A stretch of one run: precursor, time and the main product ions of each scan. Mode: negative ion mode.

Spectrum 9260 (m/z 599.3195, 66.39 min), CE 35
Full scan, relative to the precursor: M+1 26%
(223.0025,5.8);(241.0720,32.2);(242.1370,16.9);(243.2458,5.6);(283.3535,60.0);(284.3222,100.0);(315.1154,42.0);(316.1252,22.3);(317.1422,5.9);(333.1053,2.6);(420.3779,39.0);(421.1933,7.4);(533.1552,3.4);(539.2231,2.6);(557.3982,2.6)

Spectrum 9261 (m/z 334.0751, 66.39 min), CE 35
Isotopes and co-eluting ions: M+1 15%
(141.9846,3.4);(143.0046,3.1);(144.0940,3.5);(186.2332,2.1);(212.1698,5.1);(230.0871,18.3);(246.1307,3.6);(255.2854,4.1);(256.2452,2.7);(271.1999,5.0);(290.2065,100.0);(298.1808,2.6);(315.1681,27.6);(316.2099,13.1)

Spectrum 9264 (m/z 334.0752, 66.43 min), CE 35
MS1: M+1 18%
(141.9695,2.7);(142.9932,2.6);(144.0408,3.1);(212.1960,3.3);(230.0955,21.0);(246.0636,2.9);(255.1289,3.5);(256.1911,3.1);(271.3417,2.4);(290.1022,100.0);(298.2222,2.1);(315.2366,26.0);(316.2072,10.8)

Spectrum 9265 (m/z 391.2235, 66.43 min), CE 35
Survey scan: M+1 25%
(130.0311,45.1);(164.0739,3.4);(177.1051,2.6);(216.1298,7.8);(242.1203,45.0);(243.0315,6.6);(260.1103,100.0);(279.0075,3.2);(288.9510,6.2);(291.3430,2.1);(329.3396,37.6);(331.1387,3.9);(333.1557,2.1);(344.8114,2.2);(347.2394,15.5);(348.3220,5.8);(353.2416,2.9);(355.1051,10.3);(356.0388,7.4);(372.1247,2.4);(373.2650,13.5);(374.1564,6.8)

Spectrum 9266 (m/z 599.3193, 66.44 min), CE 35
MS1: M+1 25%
(241.0880,33.4);(242.0394,12.4);(242.9700,4.2);(283.3401,60.6);(284.2705,100.0);(315.1186,45.7);(316.2615,17.2);(317.0736,3.8);(334.2396,2.9);(419.5027,27.2);(420.3417,47.1);(421.2778,6.1);(454.3289,2.3);(557.2786,5.7);(583.5285,2.7)

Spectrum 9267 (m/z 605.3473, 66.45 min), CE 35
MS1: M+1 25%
(197.2093,2.2);(217.2291,16.2);(240.7837,2.9);(309.1107,8.1);(458.2200,4.4);(461.2701,9.2);(463.1959,6.2);(517.2429,3.7);(527.1108,5.1);(530.9905,3.6);(559.4737,7.0);(561.7604,6.9);(567.2564,3.3);(569.1519,6.5);(576.6272,2.3);(586.8446,9.1);(587.5082,100.0);(588.3719,8.4)

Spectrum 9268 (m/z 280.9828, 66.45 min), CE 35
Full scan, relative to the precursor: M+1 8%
(93.0454,2.7);(108.9244,3.9);(111.1523,4.6);(114.9951,2.7);(154.9902,7.8);(160.1786,2.1);(178.9406,4.1);(181.1663,8.2);(187.2231,4.4);(195.0320,4.4);(197.1531,5.1);(201.1762,2.8);(209.0931,100.0);(213.1679,41.6);(216.1403,2.7);(227.2663,3.6);(235.1327,4.9);(236.1869,5.5);(237.0228,33.9);(238.0963,10.1);(239.2881,23.8);(244.9459,13.4);(245.9202,2.2);(251.0353,4.2);(261.2648,4.0);(263.0513,78.7);(264.0562,2.6);(265.0902,86.2)

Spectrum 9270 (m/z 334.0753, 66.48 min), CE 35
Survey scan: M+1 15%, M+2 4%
(141.9825,3.8);(143.9849,2.1);(212.2151,4.7);(230.1182,19.3);(246.2131,5.6);(256.1483,3.4);(271.3099,3.1);(290.2021,100.0);(297.2326,2.3);(315.2196,22.9);(316.2628,6.5)

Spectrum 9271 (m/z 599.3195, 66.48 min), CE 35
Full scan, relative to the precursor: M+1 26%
(222.9565,3.4);(224.1294,2.6);(241.0645,36.3);(242.0823,11.3);(283.3096,70.5);(284.3169,100.0);(285.3401,10.7);(315.1081,40.9);(316.0276,27.3);(317.1940,2.3);(333.1917,4.2);(420.3359,53.8);(421.1694,7.0);(557.2228,5.1)

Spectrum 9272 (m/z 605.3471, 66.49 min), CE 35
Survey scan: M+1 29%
(217.0877,11.4);(274.8659,2.1);(309.3242,5.0);(346.3021,2.6);(449.2322,2.8);(461.3933,3.8);(463.3664,8.4);(523.4216,4.2);(531.0258,2.5);(559.4265,4.1);(561.2665,4.8);(578.3589,2.3);(587.3619,100.0)

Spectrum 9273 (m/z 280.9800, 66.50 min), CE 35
(89.0474,2.9);(153.0087,2.2);(161.0391,2.2);(188.0892,2.3);(196.0510,2.1);(196.9086,4.8);(209.0903,100.0);(219.2640,8.2);(236.2308,27.4);(237.1561,34.3);(238.2755,5.4);(243.1073,4.3);(243.8246,6.8);(244.7776,6.3);(246.0287,5.9);(251.0434,6.9);(254.2236,2.3);(263.1271,76.2);(265.2818,29.5)

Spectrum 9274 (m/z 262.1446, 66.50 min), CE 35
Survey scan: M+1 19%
(126.1197,3.8);(147.0291,11.1);(164.0227,100.0);(218.0222,5.6)

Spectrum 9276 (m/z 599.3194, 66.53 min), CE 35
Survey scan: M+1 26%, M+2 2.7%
(223.0597,3.9);(241.0829,34.0);(283.3132,100.0);(284.3403,18.5);(315.1571,37.5);(316.1080,2.5);(419.2752,40.6);(420.3549,6.0)

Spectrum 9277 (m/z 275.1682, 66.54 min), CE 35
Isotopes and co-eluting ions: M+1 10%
(257.1913,100.0);(259.1975,2.4)

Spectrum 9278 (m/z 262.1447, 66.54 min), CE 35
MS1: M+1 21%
(114.0996,3.2);(125.9946,2.5);(146.9909,8.7);(164.0036,100.0);(218.0032,2.7)

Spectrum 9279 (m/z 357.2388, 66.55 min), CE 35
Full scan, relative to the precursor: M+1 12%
(130.1118,37.7);(163.9729,2.3);(187.2008,2.0);(199.0352,4.5);(208.0979,13.3);(226.1872,41.5);(227.1912,2.4);(229.0730,2.7);(243.1967,11.6);(255.2613,2.0);(271.2361,2.9);(295.3149,2.2);(297.2634,7.1);(299.2354,2.7);(309.0992,4.6);(311.1363,3.5);(313.3404,11.2);(314.0534,2.8);(321.1506,5.7);(322.2110,2.2);(323.1016,10.2);(339.2602,100.0);(341.3535,8.8)

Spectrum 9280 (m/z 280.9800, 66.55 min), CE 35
(136.8265,2.0);(181.0426,2.9);(190.1267,2.3);(195.2005,3.1);(202.8400,8.7);(209.1282,100.0);(213.2170,8.2);(218.0980,3.9);(235.1935,2.5);(236.0507,10.5);(237.1348,33.9);(238.2533,2.1);(239.1340,2.5);(245.1074,9.7);(263.0843,60.4);(265.0917,18.8)

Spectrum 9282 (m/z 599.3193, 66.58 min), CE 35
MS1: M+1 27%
(223.1100,2.6);(240.9862,29.5);(283.2947,100.0);(315.1716,28.6);(419.3137,36.3)

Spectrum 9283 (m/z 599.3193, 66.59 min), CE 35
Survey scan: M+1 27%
(223.0162,4.3);(241.0736,38.0);(283.3318,100.0);(315.0969,44.6);(316.1709,3.6);(333.1259,2.3);(419.3167,50.3);(420.3745,8.9)

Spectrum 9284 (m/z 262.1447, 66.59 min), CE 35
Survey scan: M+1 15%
(126.0662,2.6);(146.9841,8.9);(163.9993,100.0)

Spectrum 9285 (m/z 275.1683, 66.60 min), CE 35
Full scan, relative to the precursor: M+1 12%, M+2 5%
(257.2296,100.0)

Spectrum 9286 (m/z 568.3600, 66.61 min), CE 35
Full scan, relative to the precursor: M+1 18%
(364.1904,3.6);(425.7504,2.6);(456.2480,3.6);(480.2691,3.7);(489.4715,2.3);(496.0859,2.8);(508.3574,100.0);(532.1325,15.7)

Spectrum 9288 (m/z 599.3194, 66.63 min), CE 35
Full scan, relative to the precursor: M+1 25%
(223.0438,4.0);(241.1107,29.7);(283.3447,100.0);(315.1563,37.7);(419.3409,40.8)

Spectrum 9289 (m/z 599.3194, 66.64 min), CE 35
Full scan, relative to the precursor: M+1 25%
(223.0500,3.5);(241.0587,35.6);(283.3251,100.0);(284.2836,16.6);(315.0850,38.8);(316.1340,3.1);(333.2029,2.0);(419.2979,49.7);(420.3718,9.4)

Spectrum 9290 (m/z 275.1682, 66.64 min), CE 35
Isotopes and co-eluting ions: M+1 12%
(257.2421,100.0);(259.2037,2.9)

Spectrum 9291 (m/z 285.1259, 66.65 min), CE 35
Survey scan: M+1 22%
(155.1424,3.2);(225.1014,3.5);(241.2142,20.4);(247.0001,2.2);(248.9346,9.6);(255.1538,3.2);(257.0378,2.8);(265.1211,3.1);(267.1182,100.0);(268.0140,3.4);(269.2793,15.6)

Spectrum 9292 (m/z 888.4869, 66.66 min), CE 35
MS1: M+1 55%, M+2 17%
(291.1442,2.3);(294.3494,2.1);(301.3085,2.8);(340.2435,2.0);(520.5169,3.1);(530.3788,12.0);(538.3676,6.2);(540.5226,18.7);(541.7269,2.9);(558.4745,3.0);(627.4616,10.3);(658.6008,3.7);(669.5622,23.5);(670.6230,2.2);(713.4310,10.4);(714.8242,3.2);(739.5331,2.8);(757.4210,100.0);(758.2535,2.7)

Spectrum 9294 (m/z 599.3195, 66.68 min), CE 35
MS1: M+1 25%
(223.0849,4.2);(241.1147,31.2);(283.2971,100.0);(315.0862,32.3);(419.3769,40.3)

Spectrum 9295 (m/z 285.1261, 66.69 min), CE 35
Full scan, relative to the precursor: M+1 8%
(127.0238,2.2);(160.9391,3.0);(201.0645,3.1);(205.2209,11.1);(220.9520,2.2);(225.1759,14.8);(238.8907,5.3);(241.1952,43.7);(246.8657,4.9);(247.9962,3.2);(249.1837,28.9);(257.2396,7.7);(267.0007,100.0);(269.2082,17.5);(270.1971,2.8)

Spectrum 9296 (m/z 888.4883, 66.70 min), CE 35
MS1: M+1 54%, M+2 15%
(393.3518,3.5);(394.9513,2.7);(471.7019,14.2);(494.8602,2.7);(520.5289,5.8);(530.4935,4.9);(531.5633,3.5);(538.3547,8.0);(540.4211,25.0);(603.2405,2.4);(627.4048,9.1);(643.6148,2.4);(658.5290,4.0);(669.4993,17.7);(685.4928,3.3);(713.5005,14.1);(714.1051,4.1);(715.3600,2.5);(728.5906,3.2);(739.5750,2.3);(740.6801,2.8);(757.4745,100.0);(758.4778,2.6);(842.2143,2.6);(844.7530,7.7)

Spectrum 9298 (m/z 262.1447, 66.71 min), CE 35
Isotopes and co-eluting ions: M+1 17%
(146.9752,6.8);(147.9484,9.4);(164.0480,67.6);(165.0748,100.0);(216.9526,9.0);(219.0758,7.6);(235.1198,2.0);(245.1782,4.3)

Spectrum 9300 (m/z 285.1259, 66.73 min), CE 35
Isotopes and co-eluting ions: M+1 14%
(113.0379,2.0);(115.0041,2.4);(201.0307,2.7);(215.2238,4.0);(223.2301,15.4);(225.2470,4.2);(239.1491,10.0);(241.1102,26.6);(265.2120,4.3);(267.1245,100.0);(268.1108,7.1);(269.2291,13.4);(270.2331,3.5)

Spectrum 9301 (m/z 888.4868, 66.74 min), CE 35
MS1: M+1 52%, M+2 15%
(374.3318,4.2);(471.2473,5.4);(480.3095,3.0);(513.6091,3.5);(520.5419,2.1);(522.5034,2.5);(530.4775,12.5);(540.3865,28.2);(541.5036,5.6);(568.4926,3.7);(570.4265,2.8);(624.6132,3.5);(627.5153,5.2);(651.1271,2.7);(667.4490,3.9);(669.5187,14.5);(713.4084,14.8);(739.5245,5.5);(757.4795,100.0);(758.4692,3.8);(844.6176,3.1);(866.1985,3.1);(870.3397,3.2)

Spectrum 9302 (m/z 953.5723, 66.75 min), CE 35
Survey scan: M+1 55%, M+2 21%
(471.3456,6.5);(538.5370,3.5);(579.4167,2.1);(595.5372,13.2);(596.3931,4.9);(605.5685,9.7);(638.6445,2.2);(669.4705,10.0);(723.5414,2.1);(732.7979,4.0);(768.4587,4.6);(778.4502,18.2);(804.6714,8.8);(822.4775,100.0);(823.3997,4.6);(866.4100,2.7);(895.5452,2.8)

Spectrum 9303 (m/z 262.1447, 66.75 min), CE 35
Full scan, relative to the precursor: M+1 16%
(127.1175,3.2);(146.9223,9.8);(148.0583,8.3);(164.0338,78.0);(165.0126,100.0);(178.0754,2.1);(214.9659,2.3);(217.0239,4.4);(219.0477,8.9);(221.1086,2.9);(244.9248,7.2)

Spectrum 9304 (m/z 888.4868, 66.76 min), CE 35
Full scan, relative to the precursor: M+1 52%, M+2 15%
(296.2147,2.4);(313.2339,4.4);(339.2646,2.5);(340.2001,2.9);(359.2181,3.4);(383.0826,3.0);(393.4716,2.8);(444.3292,5.3);(445.4028,2.5);(471.3322,4.1);(472.4791,3.1);(480.3992,3.3);(530.4250,10.1);(531.4719,24.2);(538.4745,13.4);(540.3403,35.9);(541.3885,12.9);(542.8504,7.1);(606.9492,2.9);(627.5352,4.8);(628.5884,4.9);(658.4402,2.2);(669.4533,15.9);(713.8519,7.3);(714.6968,4.9);(741.8124,3.1);(757.4701,100.0);(758.4399,52.2)

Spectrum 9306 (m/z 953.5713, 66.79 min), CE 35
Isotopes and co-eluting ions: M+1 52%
(471.2894,2.9);(520.4976,2.1);(538.2889,2.5);(577.5635,2.2);(578.7180,2.7);(579.5081,4.8);(589.4408,2.1);(595.4692,12.9);(605.4453,14.6);(637.3840,4.5);(669.6933,5.3);(723.4966,3.3);(768.5865,9.9);(778.5017,13.6);(779.6890,2.7);(782.6386,3.2);(804.5659,17.6);(822.4984,100.0);(823.5073,6.1);(909.7012,2.4)

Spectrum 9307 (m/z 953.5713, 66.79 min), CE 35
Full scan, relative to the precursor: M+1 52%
(493.5381,4.6);(528.9302,2.9);(579.4212,3.2);(580.7034,3.1);(595.4014,7.4);(596.7225,4.1);(605.5375,24.0);(606.5041,13.9);(637.3987,5.5);(669.5916,4.9);(670.4344,5.4);(692.5997,4.1);(724.5790,4.6);(732.8312,3.7);(750.4232,4.0);(766.5762,3.6);(768.4825,7.3);(769.6368,7.2);(778.6657,10.9);(779.5899,14.2);(804.4044,15.4);(805.6287,6.8);(822.4157,100.0);(823.5940,97.2);(824.6987,2.9);(909.5630,2.9);(910.6269,3.5);(932.2828,3.1)

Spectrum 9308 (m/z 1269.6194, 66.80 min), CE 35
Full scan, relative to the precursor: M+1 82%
(374.2317,3.4);(471.1870,3.2);(489.4965,7.9);(535.1014,2.1);(715.3096,3.4);(733.6943,3.6);(779.4417,6.2);(893.5564,11.6);(894.5579,8.6);(993.2084,2.5);(1050.4387,3.1);(1060.5903,16.7);(1104.4742,25.5);(1207.6199,6.8);(1225.7112,3.6);(1233.6384,2.3);(1251.6422,100.0)

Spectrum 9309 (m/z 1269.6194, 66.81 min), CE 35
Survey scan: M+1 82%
(374.3430,5.3);(489.3088,8.6);(490.4716,4.0);(535.3185,2.7);(560.5028,3.0);(563.3198,5.4);(733.2998,4.2);(779.2828,10.2);(780.4990,4.4);(804.7036,5.5);(805.5106,2.3);(893.4371,28.6);(894.4264,42.5);(895.4004,13.1);(903.6488,5.9);(1016.6462,5.3);(1022.6061,6.9);(1050.3522,2.8);(1060.5530,16.5);(1061.5842,10.7);(1104.5728,26.3);(1105.5715,16.0);(1207.6145,3.0);(1208.4587,2.9);(1233.5261,2.8);(1234.5056,6.5);(1251.5669,76.1);(1252.5576,100.0)

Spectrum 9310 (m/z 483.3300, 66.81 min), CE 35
(203.0396,4.9);(209.8703,5.6);(217.9817,3.0);(264.0550,4.4);(275.0718,5.2);(278.1255,6.3);(316.2050,3.7);(324.3976,2.5);(334.2780,2.9);(338.2831,2.7);(339.3052,2.7);(369.1328,5.7);(373.8102,5.4);(411.2769,8.8);(412.0769,2.6);(415.4750,2.7);(421.2185,5.0);(425.1898,2.7);(426.2754,2.8);(430.4272,4.6);(437.2938,13.0);(439.3810,8.0);(440.2683,6.0);(446.3936,13.5);(447.4209,44.7);(448.1919,100.0);(457.2498,2.7);(465.2381,16.3)

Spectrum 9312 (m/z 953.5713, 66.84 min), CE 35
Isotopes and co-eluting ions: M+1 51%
(471.4036,4.5);(595.4189,10.1);(596.4090,2.9);(605.5047,19.6);(669.4279,11.9);(692.3442,5.4);(723.5559,2.8);(732.6053,2.4);(768.6220,10.7);(778.5316,16.1);(780.5267,2.0);(804.4976,12.9);(822.4880,100.0);(909.7515,4.3)

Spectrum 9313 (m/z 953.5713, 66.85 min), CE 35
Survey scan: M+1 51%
(340.0987,3.6);(492.3429,2.6);(578.3428,2.3);(595.5666,11.8);(596.5632,8.8);(605.4633,23.5);(606.5621,10.7);(637.4062,3.6);(665.6157,2.4);(669.4207,6.8);(670.5485,7.6);(692.2032,3.7);(723.6985,3.1);(732.6206,2.5);(733.8110,2.1);(751.5518,2.4);(768.4911,8.6);(769.6091,8.9);(778.5458,18.1);(779.6323,14.9);(804.5124,12.4);(805.4785,11.0);(822.5274,100.0);(823.4788,84.7);(824.5471,4.1)

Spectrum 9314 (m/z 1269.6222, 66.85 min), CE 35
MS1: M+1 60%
(489.2214,5.6);(535.3839,2.1);(595.2677,2.5);(733.4828,7.7);(779.2432,5.3);(804.5713,3.9);(850.6228,2.5);(875.4570,2.8);(893.5186,18.7);(894.5737,13.9);(903.7037,2.1);(987.6079,4.0);(1005.6859,2.3);(1022.4114,5.5);(1023.5924,2.1);(1060.5771,15.8);(1104.4718,28.7);(1251.5927,100.0)

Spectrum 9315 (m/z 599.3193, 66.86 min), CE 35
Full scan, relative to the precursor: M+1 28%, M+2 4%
(241.0230,49.3);(241.9868,17.0);(242.9915,5.2);(283.3156,65.9);(284.3061,100.0);(315.0650,37.0);(316.2111,21.1);(317.2177,3.3);(419.3707,22.1);(420.3309,70.0);(421.3472,6.5);(438.2203,4.2);(555.2115,2.0);(583.1381,3.7)

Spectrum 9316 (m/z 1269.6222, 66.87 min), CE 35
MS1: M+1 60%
(489.3498,4.5);(535.4946,5.9);(715.7265,4.9);(733.1591,10.8);(733.8402,3.3);(734.5453,8.4);(805.4348,8.4);(893.5791,16.0);(894.4747,41.7);(895.5214,17.3);(987.2979,3.0);(1005.5209,2.7);(1006.3759,7.5);(1007.0044,3.6);(1050.7092,5.8);(1051.7234,2.6);(1060.8680,9.1);(1061.6318,3.0);(1079.5455,3.3);(1104.4700,20.5);(1105.6228,20.8);(1197.8608,3.1);(1207.4065,7.3);(1208.7987,8.9);(1234.5139,7.3);(1251.4993,59.9);(1252.5383,100.0);(1253.1921,3.5)

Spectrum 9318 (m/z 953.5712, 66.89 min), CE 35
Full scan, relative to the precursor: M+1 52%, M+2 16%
(472.4496,2.5);(492.4905,2.7);(538.4789,2.7);(578.6193,2.5);(595.4987,17.8);(596.4573,10.2);(605.4929,16.6);(606.5961,9.6);(620.5245,2.2);(637.3832,4.1);(638.5851,2.7);(669.4167,19.1);(670.5394,5.0);(691.8708,2.1);(692.5012,6.7);(693.6827,3.9);(735.1702,3.8);(768.4676,10.9);(769.5911,6.1);(778.5394,16.7);(779.5618,12.8);(781.5466,2.4);(804.5468,8.5);(805.5287,8.3);(822.5122,100.0);(823.5248,84.0)

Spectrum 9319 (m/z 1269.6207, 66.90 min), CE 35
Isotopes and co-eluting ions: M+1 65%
(374.2956,6.1);(382.2289,2.4);(489.2947,5.9);(657.4572,4.8);(733.3745,12.7);(779.4600,5.6);(804.7087,9.9);(875.5909,5.9);(885.6655,2.2);(893.5776,23.6);(894.4199,18.4);(895.0363,5.8);(903.7697,4.6);(1005.3335,3.8);(1022.6003,2.9);(1050.5649,4.5);(1060.6455,25.5);(1104.4448,34.0);(1233.6323,4.9);(1251.5662,100.0);(1252.2306,3.6)

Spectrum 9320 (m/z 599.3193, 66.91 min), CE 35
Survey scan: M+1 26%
(223.0577,4.1);(241.0901,37.7);(242.1066,17.6);(243.0515,2.1);(283.3082,58.1);(284.2811,100.0);(285.3470,9.1);(315.1192,39.9);(316.1385,24.2);(317.2547,4.6);(419.2677,18.5);(420.3160,59.4);(421.3379,5.4);(439.3936,2.2);(511.6243,2.1)

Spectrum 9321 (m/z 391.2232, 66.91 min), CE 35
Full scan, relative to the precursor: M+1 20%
(130.0075,29.6);(146.9227,2.2);(164.0414,20.7);(216.2642,11.1);(225.2071,2.6);(226.2297,3.8);(242.1743,22.6);(243.2838,3.5);(254.7789,2.6);(260.1750,100.0);(277.1257,8.7);(312.8638,2.4);(329.3546,9.4);(345.2762,2.9);(347.2898,16.7);(354.3503,2.5);(355.3237,4.1);(372.8017,9.2);(373.7445,6.8)

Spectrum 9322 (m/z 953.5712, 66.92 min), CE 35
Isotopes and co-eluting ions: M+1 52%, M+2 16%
(393.0440,2.6);(471.4235,4.3);(494.4968,2.8);(595.3940,4.6);(596.4666,9.3);(597.4944,3.2);(599.7184,3.2);(605.5196,7.8);(606.5847,8.6);(607.5034,13.3);(620.6158,2.5);(639.2223,2.6);(669.4122,3.9);(670.3536,2.4);(734.6216,9.0);(751.1907,3.1);(769.8900,4.3);(770.5809,4.2);(778.6487,3.5);(779.5936,14.0);(780.6690,10.3);(805.3951,12.0);(806.5370,4.2);(823.4019,65.0);(824.5732,100.0);(850.4931,2.7);(928.2310,4.4);(937.2080,3.7)

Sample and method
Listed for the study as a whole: food metagenome, blank sample
MS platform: LTQ-FT (Thermo Fisher Scientific)
This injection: organism: food metagenome; food: Cheese (Parmesan)
Title: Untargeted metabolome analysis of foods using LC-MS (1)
